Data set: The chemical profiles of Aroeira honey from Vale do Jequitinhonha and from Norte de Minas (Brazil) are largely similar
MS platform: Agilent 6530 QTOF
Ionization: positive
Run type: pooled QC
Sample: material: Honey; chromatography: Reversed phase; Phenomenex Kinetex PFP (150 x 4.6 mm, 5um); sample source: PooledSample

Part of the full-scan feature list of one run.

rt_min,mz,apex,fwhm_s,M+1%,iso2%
6.82,133.928,2.1e3,46,-,-
6.82,258.123,1.6e3,6,-,-
6.83,342.107,1.9e3,4,-,-
6.83,393.299,1.4e3,11,27,-
6.84,274.119,2.9e3,3,-,-
6.84,230.130,2.1e3,3,-,-
6.84,256.109,1.5e3,3,-,-
6.84,153.139,1.3e3,8,-,-
6.84,162.130,1.1e3,12,-,-
6.85,118.916,2.5e3,3,-,-
6.85,501.158,2.2e3,4,-,-
6.85,125.024,1.8e3,5,-,-
6.86,173.107,2.7e3,4,-,-
6.86,134.060,1.7e3,4,-,-
6.86,262.108,2.1e3,6,-,-
6.86,414.268,1.6e3,7,-,-
6.86,148.076,1.6e3,5,-,-
6.86,170.996,1.5e3,22,-,-
6.87,191.118,3.3e3,5,-,-
6.87,221.092,3.2e3,12,-,-
6.87,152.903,1.9e3,12,-,-
6.87,365.110,1.2e3,4,-,-
6.88,217.105,3.8e3,27,-,-
6.88,157.076,2.0e3,4,-,-
6.88,247.108,1.7e3,3,-,-
6.88,393.295,1.3e3,4,-,-
6.89,188.072,3.1e3,3,-,-
6.89,234.113,2.0e3,8,-,-
6.89,205.098,1.7e3,4,-,-
6.89,230.081,1.4e3,3,-,-
6.90,136.076,5.0e3,4,15,-
6.90,298.129,4.5e3,7,26,-
6.90,105.070,2.6e3,5,-,-
6.90,389.133,1.7e3,4,-,-
6.90,339.155,1.4e3,12,-,-
6.90,120.045,1.2e3,10,-,-
6.91,118.920,3.1e3,10,-,-
6.91,146.060,2.4e3,9,-,-
6.91,192.066,2.0e3,4,-,-
6.91,122.968,1.4e3,20,-,-
6.91,237.087,1.3e3,3,-,-
6.91,231.085,1.1e3,7,-,-
6.92,158.060,4.6e3,12,20,-
6.92,216.979,1.2e3,13,-,-
6.93,290.139,4.2e3,5,24,-
6.93,177.101,1.2e3,4,-,-
6.93,401.188,1.2e3,4,-,-
6.93,218.113,1.1e3,5,-,-
6.95,311.074,2.8e3,6,-,-
6.95,543.180,1.2e3,3,-,-
6.96,414.270,2.0e3,25,-,-
6.96,204.104,1.2e3,6,-,-
6.97,279.159,1.9e3,16,-,-
6.97,297.241,2.3e3,11,-,-
6.97,107.072,1.8e3,9,-,-
6.97,315.157,1.7e3,11,-,-
6.97,303.144,1.5e3,12,26,-
6.98,123.116,1.4e3,9,-,-
6.98,105.035,1.2e3,6,-,-
6.99,923.013,4.0e3,15,19,-
6.99,191.081,1.7e3,4,-,-
6.99,176.091,1.4e3,3,-,-
6.99,158.155,1.2e3,5,-,-
6.99,127.072,1.1e3,7,-,-
7.00,121.029,3.0e3,17,-,-
7.00,140.958,1.2e3,47,-,-
7.00,255.269,1.1e3,7,-,-
7.01,294.134,2.5e3,11,-,-
7.01,329.172,2.2e3,5,-,-
7.01,185.112,1.2e3,28,-,-
7.01,441.804,1.1e3,38,-,-
7.02,227.126,1.6e3,4,-,-
7.02,116.071,1.5e3,7,-,-
7.02,152.980,1.5e3,15,-,-
7.02,365.106,1.4e3,13,-,-
7.02,245.075,1.1e3,4,-,-
7.03,110.976,2.9e3,20,-,-
7.03,120.955,1.1e3,10,-,-
7.04,136.931,4.5e3,131,-,-
7.04,161.059,1.8e3,21,-,-
7.04,326.162,1.4e3,5,-,-
7.04,166.959,1.2e3,7,-,-
7.05,285.155,1.4e3,4,-,-
7.05,196.097,1.2e3,2,-,-
7.05,257.093,1.2e3,3,-,-
7.05,292.123,1.1e3,6,-,-
7.06,206.118,1.3e3,6,-,-
7.07,317.115,1.5e3,4,-,-
7.07,289.119,1.1e3,6,-,-
7.08,260.092,2.1e3,4,-,-
7.08,329.146,2.0e3,4,29,-
7.08,139.039,1.6e3,13,-,-
7.08,329.172,1.6e3,19,-,-
7.08,333.105,1.3e3,16,-,-
7.08,350.124,1.3e3,3,-,-
7.09,289.154,3.8e3,4,-,-
7.10,112.956,2.0e3,81,-,-
7.10,133.084,1.3e3,3,-,-
7.10,231.088,1.3e3,5,-,-
7.12,501.158,2.1e3,3,-,-
